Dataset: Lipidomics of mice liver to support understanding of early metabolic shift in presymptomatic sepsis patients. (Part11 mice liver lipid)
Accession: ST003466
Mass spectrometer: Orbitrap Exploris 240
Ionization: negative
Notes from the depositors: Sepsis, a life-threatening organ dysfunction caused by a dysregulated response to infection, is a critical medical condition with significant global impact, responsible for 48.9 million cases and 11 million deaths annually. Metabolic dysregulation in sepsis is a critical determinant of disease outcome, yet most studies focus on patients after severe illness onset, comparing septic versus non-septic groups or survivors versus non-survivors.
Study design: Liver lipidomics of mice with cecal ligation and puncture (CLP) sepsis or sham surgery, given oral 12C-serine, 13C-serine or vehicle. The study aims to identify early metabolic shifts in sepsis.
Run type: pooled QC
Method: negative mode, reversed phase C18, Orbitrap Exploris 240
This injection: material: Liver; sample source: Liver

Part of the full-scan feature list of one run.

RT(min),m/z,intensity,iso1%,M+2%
5.12,725.084,2.9e5,-,-
5.12,662.084,2.8e5,-,-
5.12,756.006,1.7e5,42,-
5.13,704.026,9.6e5,56,92
5.13,210.950,9.4e5,-,-
5.13,709.182,3.6e5,50,34
5.13,708.021,3.4e5,42,-
5.13,563.129,2.7e5,57,35
5.13,795.518,2.1e5,47,-
5.13,371.066,1.7e5,24,-
5.14,745.111,4.6e5,73,55
5.14,461.116,4.3e5,38,27
5.14,299.002,3.5e5,-,-
5.14,311.169,2.5e5,15,-
5.14,346.018,1.9e5,-,-
5.14,679.045,1.7e5,46,69
5.14,739.136,1.7e5,69,39
5.14,507.121,1.6e5,43,-
5.15,714.054,1.1e6,-,-
5.15,724.083,5.0e5,-,-
5.15,579.161,3.2e5,58,30
5.15,822.529,3.0e5,54,-
5.15,764.036,2.4e5,55,79
5.15,623.168,2.3e5,57,41
5.15,726.082,2.1e5,-,-
5.15,718.047,2.1e5,31,-
5.15,664.083,1.8e5,-,-
5.15,663.084,1.8e5,-,-
5.15,802.140,1.7e5,-,-
5.15,738.135,1.5e5,-,-
5.16,671.099,7.6e5,62,47
5.16,219.845,3.3e5,-,-
5.16,798.528,2.2e5,56,-
5.16,252.997,1.4e5,-,-
5.17,769.502,6.4e5,45,-
5.17,881.518,4.6e5,62,23
5.17,977.170,3.6e5,95,68
5.17,754.007,1.4e5,-,-
5.18,221.842,2.2e5,-,-
5.22,207.837,1.5e5,-,-
